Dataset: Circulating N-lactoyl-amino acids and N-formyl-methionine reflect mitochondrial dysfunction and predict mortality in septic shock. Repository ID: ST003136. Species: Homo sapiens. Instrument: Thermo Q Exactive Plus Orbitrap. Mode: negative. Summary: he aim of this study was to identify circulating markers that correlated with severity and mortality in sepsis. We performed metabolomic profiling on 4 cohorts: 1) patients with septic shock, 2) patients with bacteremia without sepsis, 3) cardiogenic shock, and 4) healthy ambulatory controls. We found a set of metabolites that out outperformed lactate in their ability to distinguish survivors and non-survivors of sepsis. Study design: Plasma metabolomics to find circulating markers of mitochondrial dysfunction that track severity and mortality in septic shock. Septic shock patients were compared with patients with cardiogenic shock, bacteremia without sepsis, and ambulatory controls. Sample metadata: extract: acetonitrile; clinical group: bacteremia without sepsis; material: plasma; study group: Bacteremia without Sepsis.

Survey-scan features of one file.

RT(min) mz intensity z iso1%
2.08 529.181 1.2e5 1 31
2.08 693.392 9.0e4 1 42
2.08 220.767 8.7e4 - -
2.08 632.350 7.8e4 - -
2.08 473.210 6.1e4 - -
2.08 451.080 6.0e4 - -
2.08 357.101 5.9e4 - -
2.08 471.211 5.7e4 - -
2.08 318.958 5.3e4 - -
2.08 425.082 5.1e4 - -
2.08 559.191 5.1e4 - -
2.08 715.295 4.4e4 - -
2.08 253.967 4.0e4 - -
2.10 337.004 9.5e5 1 11
2.10 184.823 6.8e5 - -
2.10 127.040 3.8e5 - -
2.10 189.004 3.5e5 - -
2.10 649.366 3.4e5 1 27
2.10 181.842 2.1e5 - -
2.10 179.844 2.0e5 - -
2.10 343.086 1.9e5 1 18
2.10 218.896 1.5e5 - -
2.10 296.687 1.5e5 - -
2.10 602.087 1.4e5 1 27
2.10 451.307 1.3e5 1 41
2.10 294.689 1.2e5 - -
2.10 317.099 1.2e5 - -
2.10 161.009 9.8e4 - -
2.10 298.686 9.4e4 - -
2.10 200.797 9.4e4 - -
2.10 270.928 8.8e4 - -
2.10 268.930 6.6e4 - -
2.10 118.911 6.2e4 - -
2.10 448.210 6.0e4 - -
2.10 415.054 5.7e4 - -
2.10 171.848 5.6e4 - -
2.10 492.124 5.5e4 - -
2.10 316.960 5.3e4 - -
2.10 245.764 5.2e4 - -
2.10 427.080 5.1e4 - -
2.10 292.691 4.9e4 - -
2.10 162.920 4.3e4 - -
2.10 358.874 4.0e4 - -
2.10 255.965 3.9e4 - -
2.10 494.122 3.9e4 - -
2.12 180.827 6.7e5 - -
2.12 115.004 5.4e5 - -
2.12 222.765 2.1e5 - -
2.12 158.845 1.6e5 - -
2.12 117.019 1.6e5 - -
2.12 162.841 1.6e5 - -
2.12 198.799 1.5e5 - -
2.12 600.089 1.5e5 - -
2.12 167.852 1.3e5 - -
2.12 210.104 1.3e5 - -
2.12 181.928 1.1e5 - -
2.12 151.046 1.0e5 - -
2.12 176.850 8.8e4 - -
2.12 179.930 8.8e4 - -
2.12 437.133 8.6e4 - -
2.12 439.131 8.6e4 - -
2.12 153.044 7.9e4 - -
2.12 545.300 7.6e4 - -
2.12 196.801 7.5e4 - -
2.12 117.046 6.9e4 - -
2.12 216.898 6.9e4 - -
2.12 175.872 6.2e4 - -
2.12 449.082 5.6e4 - -
2.12 179.868 5.3e4 - -
2.12 241.768 5.1e4 - -
2.12 561.189 5.0e4 - -
2.12 385.114 4.9e4 - -
2.12 228.954 4.8e4 - -
2.12 248.768 4.4e4 - -
2.12 255.644 4.4e4 - -
2.12 224.963 4.4e4 - -
2.12 226.961 4.1e4 - -
2.12 604.281 3.9e4 - -
2.12 211.047 3.8e4 - -
2.14 177.870 1.1e5 - -
2.14 243.765 9.6e4 - -
2.14 205.901 7.6e4 - -
2.14 220.894 7.0e4 - -
2.14 417.052 6.1e4 - -
2.14 563.205 5.9e4 - -
2.14 561.208 5.8e4 - -
2.14 589.326 5.0e4 - -
2.14 563.347 4.9e4 - -
2.14 226.761 4.1e4 - -
2.14 300.683 3.9e4 - -
2.14 336.662 3.8e4 - -
2.16 140.919 9.7e5 - -
2.16 160.843 2.8e5 - -
2.16 447.206 2.3e5 - -
2.16 574.252 1.8e5 1 30
2.16 224.763 1.6e5 - -
2.16 331.655 9.9e4 - -
2.16 151.035 9.2e4 - -
2.16 861.550 5.1e4 - -
2.16 600.250 4.7e4 - -
